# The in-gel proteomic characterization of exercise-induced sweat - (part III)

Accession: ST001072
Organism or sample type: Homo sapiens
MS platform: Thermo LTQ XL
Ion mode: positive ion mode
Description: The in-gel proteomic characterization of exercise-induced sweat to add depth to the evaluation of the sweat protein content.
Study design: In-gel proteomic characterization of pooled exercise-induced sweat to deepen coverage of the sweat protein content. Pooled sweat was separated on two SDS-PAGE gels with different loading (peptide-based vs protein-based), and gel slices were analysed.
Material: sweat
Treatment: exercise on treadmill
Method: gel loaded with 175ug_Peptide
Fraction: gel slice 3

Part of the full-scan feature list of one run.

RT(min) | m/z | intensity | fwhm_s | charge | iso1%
42.49 | 1654.560 | 7.0e4 | 44 | 1 | 41
42.49 | 383.229 | 6.1e4 | 26 | - | -
42.49 | 1628.950 | 4.9e4 | 43 | - | -
42.49 | 1628.552 | 3.8e4 | 43 | - | -
42.49 | 1629.348 | 3.7e4 | 119 | - | -
42.49 | 1695.573 | 3.1e4 | 119 | - | -
42.49 | 1634.947 | 2.9e4 | 35 | - | -
42.49 | 1594.735 | 2.5e4 | 45 | - | -
42.63 | 1625.748 | 1.7e5 | 90 | - | -
42.63 | 1552.320 | 1.3e5 | 80 | - | -
42.63 | 1585.134 | 1.1e5 | 72 | - | -
42.63 | 1585.333 | 9.2e4 | 81 | - | -
42.63 | 1584.733 | 8.3e4 | 52 | - | -
42.63 | 1617.343 | 8.2e4 | 109 | - | -
42.63 | 1626.148 | 6.9e4 | 100 | - | -
42.63 | 1617.743 | 6.4e4 | 81 | - | -
42.63 | 1584.530 | 5.9e4 | 62 | 1 | 103
42.63 | 1616.942 | 5.9e4 | 34 | - | -
42.63 | 1654.359 | 3.9e4 | 62 | - | -
42.63 | 1624.946 | 3.0e4 | 53 | - | -
42.63 | 1587.731 | 2.6e4 | 109 | - | -
42.63 | 1555.724 | 2.3e4 | 53 | - | -
42.77 | 1552.521 | 1.2e5 | 91 | - | -
42.92 | 1584.932 | 7.5e4 | 82 | - | -
42.92 | 1590.331 | 2.9e4 | 81 | - | -
43.07 | 1473.464 | 4.8e4 | 66 | - | -
43.07 | 1681.274 | 2.9e4 | 44 | - | -
43.22 | 1162.243 | 2.0e5 | 37 | - | -
43.22 | 1754.044 | 1.6e5 | 47 | 1 | 57
43.22 | 658.239 | 1.4e5 | 140 | - | -
43.22 | 528.193 | 8.3e4 | 102 | 1 | 24
43.22 | 1055.496 | 8.0e4 | 46 | - | -
43.22 | 1753.794 | 7.9e4 | 47 | 2 | 182
43.22 | 544.293 | 7.9e4 | 37 | - | -
43.22 | 1589.987 | 7.6e4 | 46 | 1 | 72
43.22 | 1403.838 | 7.5e4 | 47 | - | -
43.22 | 1403.637 | 7.0e4 | 57 | - | -
43.22 | 1539.468 | 6.6e4 | 47 | - | -
43.22 | 1395.432 | 6.5e4 | 37 | - | -
43.22 | 1395.632 | 6.1e4 | 37 | - | -
43.22 | 1148.536 | 5.8e4 | 28 | 2 | 142
43.22 | 1404.238 | 5.8e4 | 139 | - | -
43.22 | 1655.158 | 5.0e4 | 119 | - | -
43.22 | 1403.437 | 4.9e4 | 74 | 1 | 76
43.22 | 1589.737 | 4.4e4 | 64 | 2 | 183
43.22 | 688.331 | 4.2e4 | 119 | - | -
43.22 | 1626.751 | 4.0e4 | 91 | - | -
43.22 | 1553.322 | 3.9e4 | 74 | - | -
43.22 | 1636.798 | 3.9e4 | 93 | 1 | 53
43.22 | 1182.520 | 3.9e4 | 47 | - | -
43.22 | 1631.251 | 3.9e4 | 118 | 2 | 140
43.22 | 1395.231 | 3.6e4 | 37 | - | -
43.22 | 1540.219 | 3.6e4 | 128 | - | -
43.22 | 1626.549 | 3.2e4 | 93 | - | -
43.22 | 1069.436 | 3.2e4 | 47 | - | -
43.22 | 1707.275 | 3.0e4 | 93 | - | -
43.22 | 1557.719 | 3.0e4 | 80 | - | -
43.22 | 1549.473 | 3.0e4 | 37 | 2 | 122
43.22 | 1628.751 | 2.7e4 | 100 | 1 | 82
43.22 | 997.537 | 2.6e4 | 93 | - | -
43.22 | 1622.743 | 2.5e4 | 74 | - | -
43.22 | 1674.504 | 2.4e4 | 66 | - | -
43.38 | 1663.011 | 2.5e5 | 57 | 1 | 36
43.38 | 1662.761 | 2.0e5 | 75 | 2 | 146
43.38 | 1551.246 | 1.8e5 | 94 | 2 | 184
43.38 | 1703.774 | 1.7e5 | 102 | - | -
43.38 | 589.262 | 1.6e5 | 138 | 1 | 28
43.38 | 1663.512 | 1.5e5 | 94 | 1 | 16
43.38 | 1625.948 | 1.4e5 | 100 | - | -
43.38 | 367.143 | 9.8e4 | 158 | - | -
43.38 | 1404.038 | 6.2e4 | 47 | - | -
43.38 | 1498.705 | 6.0e4 | 55 | - | -
43.38 | 1743.787 | 4.7e4 | 85 | 2 | 232
43.38 | 1630.748 | 4.6e4 | 100 | 1 | 117
43.38 | 1330.610 | 4.6e4 | 28 | - | -
43.38 | 1631.347 | 4.3e4 | 128 | - | -
43.38 | 1585.733 | 3.9e4 | 130 | - | -
43.38 | 1330.811 | 3.8e4 | 57 | - | -
43.38 | 1623.142 | 3.6e4 | 100 | - | -
43.38 | 1618.143 | 3.3e4 | 72 | - | -
43.38 | 690.246 | 3.3e4 | 84 | - | -
43.38 | 1666.763 | 3.2e4 | 103 | - | -
43.38 | 1580.480 | 3.2e4 | 81 | - | -
43.38 | 1662.260 | 3.1e4 | 66 | - | -
43.38 | 1710.772 | 3.0e4 | 122 | 2 | 106
43.38 | 1671.513 | 2.9e4 | 100 | - | -
43.38 | 1686.332 | 2.9e4 | 85 | - | -
43.38 | 1559.255 | 2.8e4 | 166 | 2 | 98
43.38 | 1331.010 | 2.7e4 | 94 | - | -
43.38 | 1627.250 | 2.5e4 | 103 | - | -
43.38 | 1432.449 | 2.4e4 | 66 | - | -
43.38 | 1767.522 | 2.4e4 | 103 | 3 | 209
43.38 | 1549.722 | 2.4e4 | 112 | 2 | 105
43.38 | 1686.836 | 2.4e4 | 83 | - | -
43.38 | 1034.500 | 2.3e4 | 175 | 3 | 168
43.53 | 1498.955 | 4.9e4 | 57 | 2 | 101
43.53 | 1710.522 | 4.2e4 | 47 | 1 | 42
43.53 | 1671.010 | 4.0e4 | 131 | - | -
43.53 | 1743.536 | 3.6e4 | 94 | 2 | 297
43.53 | 1558.754 | 3.5e4 | 93 | 1 | 79
43.53 | 1699.276 | 3.5e4 | 38 | 2 | 159
43.53 | 1630.999 | 3.5e4 | 72 | - | -
43.53 | 1403.237 | 3.4e4 | 57 | - | -
43.53 | 1637.300 | 3.3e4 | 102 | - | -
43.53 | 1669.508 | 3.2e4 | 47 | - | -
43.53 | 1761.292 | 3.1e4 | 94 | 2 | 130
43.53 | 1631.541 | 3.0e4 | 91 | - | -
43.53 | 1710.273 | 3.0e4 | 47 | 1 | 107
43.53 | 1671.262 | 2.9e4 | 185 | - | -
43.53 | 1757.798 | 2.9e4 | 57 | - | -
43.53 | 1711.023 | 2.9e4 | 47 | - | -
43.53 | 1751.536 | 2.7e4 | 85 | - | -
43.53 | 1558.320 | 2.7e4 | 93 | - | -
43.53 | 1707.525 | 2.5e4 | 74 | - | -
43.53 | 1396.032 | 2.5e4 | 56 | - | -
43.53 | 1758.047 | 2.5e4 | 94 | 2 | 136
43.53 | 1627.003 | 2.4e4 | 94 | - | -
43.53 | 1773.775 | 2.4e4 | 94 | - | -
43.53 | 1257.118 | 2.3e4 | 119 | 2 | 118
43.69 | 1684.370 | 6.9e4 | 57 | - | -
43.69 | 1590.488 | 6.6e4 | 84 | - | -
43.69 | 1499.205 | 4.8e4 | 66 | - | -
43.69 | 1755.547 | 3.5e4 | 85 | - | -
43.69 | 1409.637 | 2.5e4 | 75 | - | -
43.85 | 1683.768 | 7.3e4 | 76 | - | -
43.85 | 1683.568 | 6.1e4 | 94 | - | -
43.85 | 1667.261 | 3.2e4 | 156 | - | -
43.85 | 1580.729 | 2.7e4 | 137 | - | -
43.85 | 1667.011 | 2.6e4 | 166 | 1 | 97
43.85 | 1558.520 | 2.4e4 | 93 | - | -
43.85 | 1689.968 | 2.4e4 | 66 | - | -
44.17 | 1121.529 | 7.7e4 | 28 | - | -
44.17 | 1755.297 | 5.1e4 | 103 | - | -
44.32 | 1670.510 | 4.2e4 | 103 | - | -
44.63 | 1462.658 | 4.5e4 | 118 | - | -
44.79 | 1462.057 | 1.2e5 | 46 | - | -
44.79 | 1826.819 | 5.5e4 | 38 | - | -
44.79 | 1370.349 | 3.5e4 | 63 | - | -
44.79 | 1467.656 | 3.0e4 | 54 | - | -
44.79 | 1467.455 | 2.8e4 | 54 | - | -
44.95 | 1827.570 | 5.9e4 | 55 | - | -
44.95 | 1834.319 | 2.4e4 | 99 | - | -
45.10 | 1462.459 | 6.5e4 | 54 | - | -
45.40 | 1196.608 | 3.9e6 | 35 | 1 | 67
45.40 | 580.273 | 3.3e6 | 44 | 1 | 27
45.40 | 748.363 | 2.6e6 | 44 | 1 | 34
45.40 | 481.204 | 1.6e6 | 44 | 1 | 20
45.40 | 1309.693 | 1.3e6 | 35 | 1 | 70
45.40 | 895.432 | 1.3e6 | 35 | 1 | 37
45.40 | 939.470 | 1.2e6 | 35 | 1 | 42
45.40 | 1380.730 | 1.1e6 | 35 | 1 | 64
45.40 | 1139.587 | 9.2e5 | 35 | 1 | 56
45.40 | 552.278 | 6.7e5 | 35 | 1 | 22
45.40 | 1052.554 | 6.4e5 | 35 | 1 | 50
45.40 | 710.399 | 6.1e5 | 44 | 1 | 36
45.40 | 1094.529 | 5.2e5 | 35 | 1 | 52
45.40 | 1202.111 | 4.9e5 | 25 | 2 | 114
45.40 | 825.427 | 4.3e5 | 63 | 1 | 36
45.40 | 366.178 | 3.3e5 | 44 | 1 | 12
45.40 | 1023.491 | 3.1e5 | 53 | 1 | 49
45.40 | 1508.789 | 3.1e5 | 25 | 1 | 70
45.40 | 597.315 | 3.1e5 | 25 | 1 | 28
45.40 | 469.256 | 2.9e5 | 34 | 1 | 28
45.40 | 867.437 | 2.8e5 | 25 | 1 | 40
45.40 | 677.326 | 2.6e5 | 34 | 1 | 30
45.40 | 720.369 | 2.3e5 | 25 | 1 | 32
45.40 | 444.225 | 1.8e5 | 25 | 1 | 18
45.40 | 1491.762 | 1.5e5 | 25 | 1 | 74
45.40 | 1178.596 | 1.4e5 | 62 | - | -
45.40 | 487.215 | 1.3e5 | 34 | - | -
45.40 | 1179.579 | 1.3e5 | 34 | 1 | 55
45.40 | 547.767 | 1.1e5 | 25 | 2 | 47
45.40 | 950.439 | 1.1e5 | 25 | 1 | 42
45.40 | 600.299 | 1.0e5 | 34 | - | -
45.40 | 452.230 | 9.7e4 | 25 | - | -
45.40 | 512.249 | 9.2e4 | 25 | - | -
45.40 | 430.194 | 8.9e4 | 52 | - | -
45.40 | 922.444 | 8.7e4 | 34 | 1 | 55
45.40 | 515.262 | 8.3e4 | 34 | - | -
45.40 | 1213.603 | 7.4e4 | 25 | - | -
45.40 | 448.220 | 6.4e4 | 25 | - | -
45.40 | 1207.613 | 5.9e4 | 25 | 1 | 72
45.40 | 1655.856 | 5.3e4 | 25 | 1 | 103
45.40 | 471.220 | 5.0e4 | 25 | - | -
45.40 | 1727.898 | 4.7e4 | 25 | - | -
45.40 | 562.262 | 4.6e4 | 34 | - | -
45.40 | 443.214 | 4.5e4 | 34 | - | -
45.40 | 995.497 | 4.3e4 | 25 | - | -
45.40 | 372.188 | 4.3e4 | 43 | - | -
45.40 | 463.194 | 4.3e4 | 61 | - | -
45.40 | 555.278 | 4.1e4 | 25 | - | -
45.40 | 1214.107 | 4.0e4 | 52 | - | -
45.40 | 1292.659 | 4.0e4 | 61 | 1 | 56
45.40 | 1823.946 | 4.0e4 | 25 | - | -
45.40 | 912.460 | 3.8e4 | 34 | - | -
45.40 | 534.268 | 3.7e4 | 25 | - | -
45.40 | 1364.703 | 3.0e4 | 25 | - | -
45.40 | 413.167 | 3.0e4 | 25 | - | -
45.40 | 905.417 | 3.0e4 | 52 | - | -
45.40 | 512.236 | 2.9e4 | 25 | - | -
